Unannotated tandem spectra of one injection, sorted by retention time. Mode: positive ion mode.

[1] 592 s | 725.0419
mass <- c(117.0905, 267.1681, 685.7134, 721.1564, 721.4853, 721.8290, 722.1530, 722.5573, 723.5014, 725.0384)
RelativeIntensity <- c(11, 7, 6, 31, 17, 36, 12, 10, 6, 100)

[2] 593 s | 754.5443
mass <- c(117.0882, 118.0950, 137.0992, 504.3200, 612.9005, 667.9590, 750.8439, 751.1956, 751.5160, 752.5756)
RelativeIntensity <- c(49, 32, 33, 30, 28, 34, 57, 53, 100, 28)

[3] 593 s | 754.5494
mass <- c(117.0894, 750.4995, 750.8472, 751.1786, 751.5261, 752.1721, 752.5311, 752.5842, 752.7859, 754.5460)
RelativeIntensity <- c(13, 18, 18, 26, 29, 20, 16, 13, 13, 100)

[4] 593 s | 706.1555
mass <- c(87.0443, 101.0970, 154.9643, 296.1826, 702.5246, 702.6925, 702.9659, 703.5156, 704.0212, 704.5214)
RelativeIntensity <- c(7, 7, 7, 7, 9, 7, 8, 100, 75, 67)

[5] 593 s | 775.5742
mass <- c(167.0698, 215.1566, 272.8456, 505.3557, 509.8357, 553.8625, 721.1471, 772.8906, 773.6060, 775.5789)
RelativeIntensity <- c(11, 11, 12, 12, 11, 13, 13, 12, 25, 100)

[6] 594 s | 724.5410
mass <- c(117.0890, 663.4742, 720.8262, 721.1600, 721.4945, 721.8319, 722.1614, 722.4937, 722.5545, 724.5390)
RelativeIntensity <- c(8, 7, 47, 81, 38, 22, 8, 8, 6, 100)

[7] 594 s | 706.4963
mass <- c(101.0707, 233.1718, 301.2045, 381.2582, 447.3015, 703.5137, 704.0185, 704.5236, 704.9902, 706.4901)
RelativeIntensity <- c(12, 11, 15, 11, 14, 100, 92, 29, 11, 48)

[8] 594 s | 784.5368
mass <- c(101.0707, 284.2266, 312.2812, 446.7892, 561.3088, 621.3956, 781.5627, 782.0251, 782.2924, 784.5295)
RelativeIntensity <- c(19, 15, 17, 16, 12, 12, 17, 19, 16, 100)

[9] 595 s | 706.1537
mass <- c(117.0921, 261.1373, 702.4630, 702.5304, 703.0314, 703.2245, 703.5201, 704.0215, 704.5172, 706.1487)
RelativeIntensity <- c(9, 7, 7, 7, 7, 8, 100, 71, 49, 47)

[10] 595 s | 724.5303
mass <- c(101.0952, 129.0270, 720.8268, 721.1605, 721.4974, 721.8295, 722.3861, 722.4911, 722.5552, 724.5401)
RelativeIntensity <- c(5, 5, 26, 53, 29, 12, 5, 8, 5, 100)

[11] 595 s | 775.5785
mass <- c(297.8397, 464.7610, 678.4705, 702.6866, 720.8192, 735.8177, 746.8251, 772.5312, 773.5955, 775.5715)
RelativeIntensity <- c(13, 16, 12, 16, 18, 14, 17, 14, 15, 100)

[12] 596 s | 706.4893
mass <- c(197.1132, 389.2451, 402.9357, 409.2866, 703.3559, 703.4615, 703.5146, 704.0203, 704.5272, 706.4835)
RelativeIntensity <- c(10, 11, 15, 10, 12, 14, 92, 100, 57, 73)

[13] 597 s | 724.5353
mass <- c(663.4782, 685.4360, 720.8246, 721.1611, 721.4970, 721.6714, 721.8291, 722.1570, 722.5055, 724.5394)
RelativeIntensity <- c(5, 7, 60, 100, 60, 6, 27, 15, 8, 97)

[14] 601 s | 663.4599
mass <- c(327.0803, 383.1423, 439.2053, 495.2680, 497.2713, 551.3362, 552.3268, 607.3925, 608.3978, 663.4556)
RelativeIntensity <- c(26, 29, 48, 100, 20, 40, 29, 28, 28, 75)

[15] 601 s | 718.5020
mass <- c(321.0264, 439.2087, 551.3165, 663.4572, 691.5165, 700.5428, 715.8027, 716.1556, 716.5378, 718.5034)
RelativeIntensity <- c(17, 20, 23, 54, 17, 16, 26, 18, 25, 100)

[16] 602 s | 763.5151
mass <- c(99.0915, 101.0684, 285.7570, 380.2603, 388.7681, 417.8253, 706.1453, 706.4852, 706.8303, 742.1498)
RelativeIntensity <- c(12, 100, 9, 9, 10, 9, 10, 20, 12, 12)

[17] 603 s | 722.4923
mass <- c(383.1383, 439.2035, 495.2660, 551.3268, 607.3889, 663.4544, 664.4584, 685.4377, 686.4415, 720.8287)
RelativeIntensity <- c(6, 9, 9, 12, 6, 24, 7, 100, 27, 7)

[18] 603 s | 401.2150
mass <- c(115.9646, 297.1145, 352.6768, 353.1808, 354.1867, 360.4300, 368.0018, 378.0016, 379.7069, 399.3069)
RelativeIntensity <- c(19, 13, 72, 17, 20, 12, 15, 28, 12, 100)

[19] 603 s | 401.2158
mass <- c(115.9614, 117.9575, 222.0147, 352.6786, 353.1830, 353.6799, 367.9977, 377.9958, 389.7063, 399.3097)
RelativeIntensity <- c(12, 12, 13, 100, 25, 26, 21, 17, 19, 87)

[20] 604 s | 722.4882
mass <- c(327.0772, 383.1383, 439.2002, 495.2642, 551.3289, 607.3898, 663.4536, 664.4515, 685.4357, 686.4378)
RelativeIntensity <- c(6, 5, 7, 19, 8, 7, 23, 8, 100, 32)

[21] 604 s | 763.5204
mass <- c(101.0690, 241.2695, 253.8449, 291.2223, 506.0161, 706.1661, 706.4633, 706.4850, 707.1576, 741.2144)
RelativeIntensity <- c(100, 7, 7, 7, 8, 17, 10, 11, 10, 8)

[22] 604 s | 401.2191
mass <- c(115.9644, 247.9329, 278.0817, 352.6765, 353.1771, 353.6773, 354.1843, 378.0013, 378.9911, 399.3055)
RelativeIntensity <- c(23, 11, 15, 54, 23, 21, 14, 38, 12, 100)

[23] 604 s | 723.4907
mass <- c(495.2641, 551.3345, 552.3306, 607.3953, 663.4588, 664.4540, 685.4359, 686.4408, 720.8174, 721.1568)
RelativeIntensity <- c(10, 8, 5, 5, 9, 9, 100, 33, 4, 5)

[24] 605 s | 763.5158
mass <- c(101.0695, 101.0959, 161.1252, 443.4113, 467.8121, 561.5797, 706.1429, 706.4814, 706.8076, 733.0415)
RelativeIntensity <- c(100, 8, 7, 7, 7, 7, 16, 22, 21, 7)

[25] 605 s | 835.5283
mass <- c(173.0779, 174.0812, 677.4442, 831.8758, 831.9164, 832.5945, 833.1000, 833.2258, 833.5536, 833.9022)
RelativeIntensity <- c(100, 12, 7, 8, 8, 16, 9, 17, 16, 11)

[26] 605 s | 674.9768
mass <- c(265.1651, 265.2668, 298.1819, 435.9403, 541.9293, 596.3625, 652.2343, 672.4858, 673.4310, 674.9778)
RelativeIntensity <- c(18, 28, 17, 19, 18, 17, 25, 20, 42, 100)

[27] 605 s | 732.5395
mass <- c(118.0939, 204.1499, 208.8912, 252.1283, 688.4299, 730.0966, 730.1656, 730.8239, 730.9911, 732.5331)
RelativeIntensity <- c(11, 17, 11, 11, 22, 12, 13, 13, 13, 100)

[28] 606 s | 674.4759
mass <- c(123.0391, 127.1491, 186.0629, 215.1393, 660.4745, 671.2219, 671.2974, 671.5268, 672.4537, 674.4813)
RelativeIntensity <- c(20, 14, 15, 15, 21, 19, 26, 15, 19, 100)

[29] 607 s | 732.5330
mass <- c(89.0575, 259.0602, 273.1843, 381.3851, 642.4370, 678.4405, 730.0000, 730.5461, 730.5807, 732.5358)
RelativeIntensity <- c(8, 7, 9, 10, 7, 8, 7, 7, 10, 100)

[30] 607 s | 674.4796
mass <- c(197.0741, 253.1068, 302.9607, 390.3120, 412.2382, 436.2908, 513.2162, 621.4447, 672.1135, 674.4745)
RelativeIntensity <- c(29, 25, 17, 20, 18, 17, 18, 18, 18, 100)
